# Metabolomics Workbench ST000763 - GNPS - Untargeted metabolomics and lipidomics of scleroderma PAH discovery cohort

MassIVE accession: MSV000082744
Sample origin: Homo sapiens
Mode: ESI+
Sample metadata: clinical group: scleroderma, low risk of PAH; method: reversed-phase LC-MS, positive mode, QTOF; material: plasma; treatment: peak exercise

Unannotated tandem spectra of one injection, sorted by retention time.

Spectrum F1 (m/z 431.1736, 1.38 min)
mz,intensity
83.0506,1
142.9694,1
147.1158,2
163.0509,1
205.0413,2
213.1616,1
215.1457,3
215.1549,1
223.0514,12
243.0167,6
271.2045,4
279.1189,6
308.9622,1
319.0530,2
335.1702,3
335.1885,2
375.1109,13
375.1444,1
431.1746,100

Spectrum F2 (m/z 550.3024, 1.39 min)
mz,intensity
100.1141,10
119.0870,12
184.0747,17
185.0685,17
387.2886,19
463.2086,27
489.2200,35
491.2741,46
505.1740,21
505.1873,7
507.2447,100
533.2568,29

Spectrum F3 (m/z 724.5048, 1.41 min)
mz,intensity
184.0725,17
545.3969,5
666.4332,100

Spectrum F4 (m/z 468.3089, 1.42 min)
mz,intensity
88.1147,4
89.0612,3
100.1137,51
119.0853,7
184.0706,8
283.1718,21
369.1884,8
369.2059,45
383.1246,8
408.1379,8
408.2134,6
433.3257,9
468.3051,100

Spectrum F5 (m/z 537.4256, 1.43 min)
mz,intensity
100.1137,11
101.1162,9
123.0917,5
267.1663,6
268.1681,7
282.0408,7
282.0614,8
297.2535,10
314.2698,8
433.1785,9
457.3503,100
475.1490,6
477.2451,5
478.2183,17
479.2080,5
479.3014,6
484.3956,12
496.3676,5
496.3878,5
502.4022,40
520.2438,10
520.4088,10

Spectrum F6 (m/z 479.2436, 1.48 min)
mz,intensity
86.0982,6
134.0370,49
307.2874,4
322.0345,4
337.2749,14
338.2763,75
358.9568,12
396.2141,5
406.1291,9
418.2430,9
434.1869,92
437.1771,10
461.2781,16
462.1887,10
479.2473,100

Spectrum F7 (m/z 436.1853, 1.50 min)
mz,intensity
134.0307,29
134.0421,10
136.0336,100
213.9323,49
436.1836,87

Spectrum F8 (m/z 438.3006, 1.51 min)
mz,intensity
83.0877,10
89.0572,7
100.1138,75
136.0341,4
239.1495,23
257.9748,6
318.1675,3
421.3318,42
421.3622,4
438.3065,100

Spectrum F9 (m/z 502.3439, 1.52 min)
mz,intensity
88.0801,8
100.1137,12
104.1101,8
119.0887,9
121.0644,5
133.0841,17
161.0158,10
165.0929,9
177.1139,9
247.2110,15
291.2364,6
313.2734,17
319.2812,5
359.1954,4
359.2068,12
361.2809,19
399.2425,17
415.2062,6
422.3769,5
443.2786,100
485.2743,18
485.3460,56

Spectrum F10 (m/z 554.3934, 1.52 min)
mz,intensity
184.0730,17
478.3283,7
496.3391,100
554.3939,12

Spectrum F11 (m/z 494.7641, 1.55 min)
mz,intensity
59.0615,4
183.0456,7
184.0710,11
229.0045,100
435.1942,23
477.2129,24

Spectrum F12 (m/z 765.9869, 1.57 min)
mz,intensity
459.2494,24
518.3201,100
765.9884,19

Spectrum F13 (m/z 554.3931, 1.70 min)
mz,intensity
184.0732,12
478.3284,7
496.3404,100
554.3913,16

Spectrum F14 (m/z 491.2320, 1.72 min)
mz,intensity
117.0088,5
147.0215,7
165.0298,13
183.0419,25
229.0025,46
379.0977,6
379.1134,17
435.1701,100
491.2374,58

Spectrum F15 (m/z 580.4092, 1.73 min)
mz,intensity
184.0737,12
504.3449,7
522.3557,100
580.4062,14

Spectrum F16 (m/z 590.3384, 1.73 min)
mz,intensity
100.1135,6
183.0419,10
229.0020,30
379.1082,10
435.1695,100
491.2313,51
590.3370,67

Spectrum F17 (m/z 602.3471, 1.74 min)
mz,intensity
100.1123,7
105.0773,1
119.0871,6
133.0648,2
249.1098,2
271.1385,1
289.1358,1
372.2382,2
383.1826,2
421.1897,1
421.2063,1
423.2231,2
485.2680,9
503.2425,13
540.2526,3
540.2755,1
542.1849,1
544.3358,18
544.3629,1
557.2967,6
585.4600,1
602.3481,100

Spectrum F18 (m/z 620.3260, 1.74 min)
mz,intensity
100.1176,1
104.1052,3
104.1187,1
162.9489,1
184.0719,3
213.0541,2
236.9874,1
259.0097,3
262.0853,1
321.2156,3
445.1856,1
445.2087,1
457.2000,6
465.1819,11
501.2279,3
504.2552,1
504.2823,7
521.2554,4
522.3568,1
560.3005,14
620.3226,100

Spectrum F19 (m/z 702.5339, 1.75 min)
mz,intensity
89.0611,1
133.0860,3
177.1126,3
221.1383,1
265.1665,1
415.2499,1
459.2667,1
503.3044,16
539.2008,3
582.2880,1
642.3021,13
643.3619,1
685.5082,3
702.5343,100

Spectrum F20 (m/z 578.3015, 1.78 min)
mz,intensity
88.1127,27
183.0404,12
229.0020,27
379.1061,8
435.1712,100
436.1808,4
437.1789,6
457.2039,15
479.2121,10
491.2335,38
518.2574,15

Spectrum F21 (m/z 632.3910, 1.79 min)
mz,intensity
100.1135,5
119.0880,3
237.1619,2
245.1360,2
279.1205,2
297.1335,2
359.1743,2
399.2256,2
427.3103,4
477.1829,2
483.3660,5
533.2812,13
533.3060,2
533.3674,5
570.1701,2
572.1842,2
573.2745,2
574.3765,7
588.2972,1
614.1445,2
614.1689,3
632.3894,100

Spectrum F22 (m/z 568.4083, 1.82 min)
mz,intensity
184.0729,25
492.3441,5
510.3550,100
568.4074,14

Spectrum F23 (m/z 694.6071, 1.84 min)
mz,intensity
100.1122,25
184.0750,24
515.3921,41
532.3441,14
577.4778,31
579.5352,100
636.3948,12
636.4178,4

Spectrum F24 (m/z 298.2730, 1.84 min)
mz,intensity
100.1128,33
127.0495,20
155.0827,16
186.0151,6
196.9176,100
197.1255,6
238.0334,20
240.0913,7
256.1317,7
256.9603,52

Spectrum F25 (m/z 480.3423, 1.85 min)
mz,intensity
104.1052,5
125.0009,5
181.0260,7
184.0736,7
240.1014,6
308.2939,12
339.2896,100
419.2609,7
462.2949,34

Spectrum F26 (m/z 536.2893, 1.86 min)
mz,intensity
165.0323,5
183.0440,10
229.0015,32
379.1081,8
435.1703,100
491.2337,28
519.2635,5

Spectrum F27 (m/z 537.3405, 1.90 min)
mz,intensity
165.0283,1
183.0415,3
229.0034,8
230.0026,3
371.2327,1
393.2245,5
435.1715,8
436.1719,20
438.2825,1
477.1826,14
492.2351,7
492.3281,1
504.0984,1
537.3395,100

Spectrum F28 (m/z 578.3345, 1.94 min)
mz,intensity
88.0745,6
88.1122,24
165.0311,6
183.0432,7
229.0027,31
435.1674,100
479.1897,7
491.2404,25
548.3076,5

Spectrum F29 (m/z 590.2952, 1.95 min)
mz,intensity
100.1124,6
183.0412,6
229.0024,25
379.1077,7
435.1703,100
491.2334,19

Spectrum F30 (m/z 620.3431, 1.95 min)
mz,intensity
184.0733,5
213.0515,10
259.0108,23
409.1194,7
465.1799,100
521.2394,20
620.3454,60
